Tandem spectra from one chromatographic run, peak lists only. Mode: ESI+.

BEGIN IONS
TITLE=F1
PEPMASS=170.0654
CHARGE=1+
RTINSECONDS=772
100.9578 116
104.9455 296
107.0342 999
107.0832 97
113.9204 388
161.8188 83
END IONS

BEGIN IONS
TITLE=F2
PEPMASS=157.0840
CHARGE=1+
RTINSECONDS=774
100.9557 999
100.9983 134
101.8819 132
102.9304 345
113.9883 113
115.9189 373
122.9345 272
129.0423 114
154.8545 112
END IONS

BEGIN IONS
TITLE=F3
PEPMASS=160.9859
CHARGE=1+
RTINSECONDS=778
100.9583 999
101.0749 174
103.8692 149
104.9870 136
106.0676 90
116.0583 277
117.0638 390
130.0691 542
144.9805 90
148.9846 118
END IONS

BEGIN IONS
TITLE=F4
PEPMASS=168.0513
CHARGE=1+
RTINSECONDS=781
105.9593 447
106.9521 124
111.0804 552
115.0493 563
124.9623 999
126.9750 247
128.9670 132
134.8550 162
138.1293 113
161.9279 114
END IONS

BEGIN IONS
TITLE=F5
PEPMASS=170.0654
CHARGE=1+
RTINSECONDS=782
100.9688 222
101.0246 534
102.9524 685
102.9826 134
104.9471 999
105.0259 77
126.0663 76
127.1616 127
134.9104 98
139.9179 77
142.0882 78
END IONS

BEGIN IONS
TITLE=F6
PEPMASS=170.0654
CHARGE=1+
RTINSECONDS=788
100.9559 999
119.9424 931
131.1659 65
136.9069 127
138.0076 63
END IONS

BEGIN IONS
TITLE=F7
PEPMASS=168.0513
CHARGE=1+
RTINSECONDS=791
100.9587 828
102.9594 406
113.9559 200
121.0852 999
147.1026 98
150.9471 247
155.9686 106
END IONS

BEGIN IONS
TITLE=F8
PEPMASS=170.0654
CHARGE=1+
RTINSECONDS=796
100.9612 656
102.9439 643
108.9644 200
121.1541 99
126.9436 461
131.8923 588
133.8997 999
139.9454 76
149.1719 126
END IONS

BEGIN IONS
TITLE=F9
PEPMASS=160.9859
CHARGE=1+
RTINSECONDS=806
100.0821 93
100.9541 999
106.0675 195
113.9762 541
114.0060 128
117.0558 161
130.0662 81
133.9102 93
END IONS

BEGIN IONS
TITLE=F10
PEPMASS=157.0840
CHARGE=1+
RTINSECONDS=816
100.9701 265
101.9602 703
104.9637 653
118.9350 870
120.9522 913
120.9839 187
121.1155 111
129.0162 999
130.1039 164
132.8454 111
150.1751 146
END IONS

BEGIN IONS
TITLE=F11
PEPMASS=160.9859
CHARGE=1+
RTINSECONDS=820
100.9536 999
101.0044 57
101.9465 142
102.0283 200
102.9289 32
103.0529 99
103.9197 39
106.0670 91
117.0495 75
130.0675 119
140.0882 33
144.9940 35
157.9121 33
END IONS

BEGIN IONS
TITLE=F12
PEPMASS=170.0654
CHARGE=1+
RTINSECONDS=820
102.9567 764
103.0123 83
132.0256 80
133.9735 999
136.8945 136
136.9657 433
145.0148 83
END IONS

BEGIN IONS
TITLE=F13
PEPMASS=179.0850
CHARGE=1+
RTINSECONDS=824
101.0168 999
101.1355 37
102.0159 68
102.0938 157
103.0156 530
107.0523 51
110.0785 81
110.1507 19
112.9702 39
113.0166 46
117.0765 102
121.0357 57
142.9391 81
152.0651 144
159.8815 66
161.9357 54
162.9193 50
164.9053 120
END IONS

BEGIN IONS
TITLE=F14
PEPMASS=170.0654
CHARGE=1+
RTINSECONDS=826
102.9501 999
110.9246 389
114.9176 220
118.0189 485
136.8926 190
END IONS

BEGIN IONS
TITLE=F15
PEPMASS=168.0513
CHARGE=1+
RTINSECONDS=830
100.9541 398
116.0544 370
122.0180 102
122.0606 169
128.0596 130
128.9410 807
129.0244 999
END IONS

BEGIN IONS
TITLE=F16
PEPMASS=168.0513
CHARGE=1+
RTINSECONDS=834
102.9530 999
104.9999 296
122.9735 451
123.0080 145
160.9248 416
161.0780 111
END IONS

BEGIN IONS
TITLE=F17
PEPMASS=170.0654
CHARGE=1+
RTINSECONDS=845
100.9598 261
104.9685 999
105.0940 55
109.0243 76
110.9591 58
121.1281 55
128.0607 97
132.9609 282
137.9756 90
139.0863 49
END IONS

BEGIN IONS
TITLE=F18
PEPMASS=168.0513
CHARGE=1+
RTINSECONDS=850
119.0198 355
120.9636 999
123.0953 270
134.9019 412
END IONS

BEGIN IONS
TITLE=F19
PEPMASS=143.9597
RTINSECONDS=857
100.9576 999
117.7872 85
118.3657 93
121.8347 62
123.0191 62
124.6446 56
126.2778 64
127.3679 93
128.4368 62
129.3533 74
129.4501 62
END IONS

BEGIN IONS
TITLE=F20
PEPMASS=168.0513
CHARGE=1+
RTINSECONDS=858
100.9676 262
102.0495 138
105.0280 268
105.9609 304
124.9680 999
126.9561 348
127.0965 86
END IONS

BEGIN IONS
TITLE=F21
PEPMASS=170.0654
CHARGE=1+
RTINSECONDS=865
100.9535 61
104.1185 55
106.0671 159
117.1111 49
126.9624 742
127.0992 98
128.0588 999
147.1526 49
153.1710 49
167.9327 46
END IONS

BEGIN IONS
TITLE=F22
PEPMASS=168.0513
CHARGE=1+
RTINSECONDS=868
100.9606 999
103.3835 668
104.5395 977
107.2140 675
126.7747 668
133.8906 629
166.4251 629
END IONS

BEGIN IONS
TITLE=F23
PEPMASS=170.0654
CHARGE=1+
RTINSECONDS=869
104.8968 80
119.0164 999
127.9138 942
128.9350 787
165.1499 130
END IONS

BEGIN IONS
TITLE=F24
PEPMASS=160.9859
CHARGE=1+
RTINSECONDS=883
100.9542 538
102.9289 321
105.0307 500
119.9456 999
127.1363 141
130.9557 136
149.1150 536
END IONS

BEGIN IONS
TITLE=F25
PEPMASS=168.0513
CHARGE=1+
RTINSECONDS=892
102.7997 338
107.6483 236
118.6711 190
132.4832 160
136.9067 999
159.7435 160
164.4662 191
END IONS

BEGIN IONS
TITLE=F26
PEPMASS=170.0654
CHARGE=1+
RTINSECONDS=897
100.9557 233
132.8986 302
135.8948 413
157.0644 999
157.1401 86
158.1052 84
163.9527 93
166.0417 74
END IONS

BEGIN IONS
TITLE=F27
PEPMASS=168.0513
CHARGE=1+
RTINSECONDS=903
100.9526 999
102.9532 687
102.9881 151
109.0186 227
109.0585 129
132.9609 337
138.0080 162
140.8573 125
142.1126 238
END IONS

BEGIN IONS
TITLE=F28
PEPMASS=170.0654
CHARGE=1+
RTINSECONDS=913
100.9528 999
113.9659 508
127.4368 116
129.2223 121
147.9314 81
152.6264 112
END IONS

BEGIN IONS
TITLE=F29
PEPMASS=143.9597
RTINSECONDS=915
105.4826 225
106.6012 119
112.7147 204
115.0585 999
118.3813 116
122.5693 301
123.5219 109
137.1287 107
137.5380 108
END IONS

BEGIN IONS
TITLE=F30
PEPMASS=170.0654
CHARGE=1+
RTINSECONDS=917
100.9482 999
101.9537 439
106.9648 86
127.8441 136
136.0941 136
150.1712 92
155.2051 123
END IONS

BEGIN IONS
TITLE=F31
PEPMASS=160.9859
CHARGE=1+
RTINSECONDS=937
100.0872 35
100.9559 999
102.9366 39
108.9645 216
109.1195 35
117.0630 40
144.0790 35
147.0697 39
155.1677 39
END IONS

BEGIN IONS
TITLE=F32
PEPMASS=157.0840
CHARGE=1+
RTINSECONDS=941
100.9598 112
101.0174 500
103.9504 194
105.9213 76
120.9518 999
142.9316 284
153.9020 177
END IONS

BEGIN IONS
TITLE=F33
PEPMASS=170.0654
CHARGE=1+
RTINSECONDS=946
100.9519 240
100.9809 88
102.9375 999
103.0047 110
119.0955 79
129.9697 221
132.8551 195
154.0665 423
END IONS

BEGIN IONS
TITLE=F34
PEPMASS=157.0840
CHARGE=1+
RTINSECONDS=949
100.9553 362
101.9613 795
101.9975 134
103.9580 999
120.9424 240
124.9684 284
134.9025 305
141.0645 104
152.9394 217
END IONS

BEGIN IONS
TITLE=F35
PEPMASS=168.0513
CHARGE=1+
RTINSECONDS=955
100.9523 955
101.0333 664
102.9404 568
102.9712 110
104.9529 999
114.9046 130
146.8266 110
END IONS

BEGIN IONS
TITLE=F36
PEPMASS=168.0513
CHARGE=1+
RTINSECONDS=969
100.9315 999
101.1283 201
104.9491 285
108.9650 657
118.0979 117
118.9210 450
149.0549 145
END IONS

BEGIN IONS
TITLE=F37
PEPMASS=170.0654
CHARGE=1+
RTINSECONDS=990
100.9564 569
101.9517 136
103.9649 406
120.9586 999
121.0244 728
122.9622 431
137.8853 95
139.1558 96
156.8340 103
END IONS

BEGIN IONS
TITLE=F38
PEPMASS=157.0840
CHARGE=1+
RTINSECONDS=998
100.9528 826
104.9496 999
126.8323 85
143.0680 310
152.8324 101
END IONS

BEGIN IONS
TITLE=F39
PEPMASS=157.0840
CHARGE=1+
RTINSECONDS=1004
102.9530 999
103.0989 64
104.9489 388
105.9501 156
130.1262 68
END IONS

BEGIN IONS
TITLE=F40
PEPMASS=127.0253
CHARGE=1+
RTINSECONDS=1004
100.9565 999
101.0749 73
103.0831 59
121.0977 74
END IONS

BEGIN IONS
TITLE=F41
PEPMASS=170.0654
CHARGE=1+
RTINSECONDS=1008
103.9567 67
114.1001 99
122.9379 478
139.9808 68
157.0833 999
END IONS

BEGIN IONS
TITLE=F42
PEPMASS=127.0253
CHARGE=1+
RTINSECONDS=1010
103.9843 974
104.0502 999
END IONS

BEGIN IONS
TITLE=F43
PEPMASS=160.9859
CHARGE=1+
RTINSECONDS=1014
100.9600 999
104.9476 449
105.0312 254
105.0897 72
118.0609 232
120.1638 75
132.9714 52
154.8788 61
END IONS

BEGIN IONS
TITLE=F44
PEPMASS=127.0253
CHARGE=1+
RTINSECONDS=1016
103.0641 205
105.0405 72
107.9499 999
111.1068 74
123.1577 75
END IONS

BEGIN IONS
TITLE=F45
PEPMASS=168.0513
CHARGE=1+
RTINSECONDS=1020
100.9583 999
103.0143 628
107.0483 480
143.9814 352
149.1173 148
160.9462 104
END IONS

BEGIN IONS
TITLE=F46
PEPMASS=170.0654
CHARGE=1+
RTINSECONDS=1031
100.9641 872
102.9541 472
114.0586 88
120.1254 149
126.9708 999
144.8425 99
160.9286 85
END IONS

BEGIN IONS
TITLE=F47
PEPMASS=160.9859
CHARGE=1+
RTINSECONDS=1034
100.9572 869
102.9386 178
104.0051 999
107.0753 224
115.0506 317
146.0922 423
END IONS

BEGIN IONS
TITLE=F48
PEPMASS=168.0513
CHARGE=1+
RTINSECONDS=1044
100.9536 999
101.9859 117
116.8453 168
124.9757 210
138.8232 126
146.0453 130
153.1450 123
163.9087 116
164.9556 204
END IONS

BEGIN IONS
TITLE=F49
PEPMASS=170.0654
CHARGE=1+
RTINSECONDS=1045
100.9647 140
102.9519 999
112.0258 88
115.0492 489
134.9788 114
141.9232 71
END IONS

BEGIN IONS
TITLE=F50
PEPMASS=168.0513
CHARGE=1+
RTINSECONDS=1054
100.9732 998
102.0464 646
102.9499 130
104.9907 114
114.9584 120
116.0601 999
131.9404 397
136.8881 430
139.9307 202
END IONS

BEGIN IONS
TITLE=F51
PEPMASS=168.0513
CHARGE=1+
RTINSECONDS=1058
123.9172 182
130.0613 999
143.1091 197
165.9303 176
END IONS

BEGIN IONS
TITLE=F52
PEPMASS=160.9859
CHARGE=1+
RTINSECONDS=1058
100.9563 999
101.0850 37
102.9410 156
103.0104 400
103.0589 127
138.0295 90
END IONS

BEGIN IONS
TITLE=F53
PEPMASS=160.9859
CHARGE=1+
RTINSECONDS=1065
100.9478 183
101.1005 73
102.9543 379
103.0523 480
128.0620 999
138.8831 68
END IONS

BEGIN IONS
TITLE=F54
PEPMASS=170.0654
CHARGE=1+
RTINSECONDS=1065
100.9568 142
101.9593 999
106.1375 77
108.1342 77
109.0390 641
112.0974 223
116.0487 245
116.0851 78
122.9562 135
END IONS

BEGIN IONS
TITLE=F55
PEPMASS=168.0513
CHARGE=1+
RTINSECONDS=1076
100.8884 112
100.9630 316
109.0687 999
115.9588 285
116.9067 92
117.9151 574
131.1031 101
END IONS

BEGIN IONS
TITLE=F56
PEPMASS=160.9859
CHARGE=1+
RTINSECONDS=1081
100.9587 999
101.0230 123
118.0894 246
119.8837 56
121.0877 83
121.8478 56
122.1297 70
125.9120 68
143.8384 55
145.1182 68
END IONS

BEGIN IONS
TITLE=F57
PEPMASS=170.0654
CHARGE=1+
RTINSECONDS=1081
103.9632 465
117.8762 96
129.9608 420
133.0126 999
143.1382 115
149.9924 115
162.9793 156
END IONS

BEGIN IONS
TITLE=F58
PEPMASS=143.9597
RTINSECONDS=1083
100.9580 999
101.0832 62
102.9257 82
105.9529 601
137.1358 54
END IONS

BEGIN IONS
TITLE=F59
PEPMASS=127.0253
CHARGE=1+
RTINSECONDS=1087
101.4490 267
102.9998 989
111.4933 303
115.9762 999
123.9112 287
124.1856 308
END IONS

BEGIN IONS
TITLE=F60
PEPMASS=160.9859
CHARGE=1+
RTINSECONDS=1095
100.9124 303
100.9579 999
111.0006 121
116.0676 118
116.9129 104
130.0640 313
130.1174 126
149.0055 139
155.0621 108
END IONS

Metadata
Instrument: 6530 QTOF/MS
Sample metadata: run type: blank
Dataset: sildenafil citrate in vitro metabolism data at human, rat, mouse, monkey, dog microsome
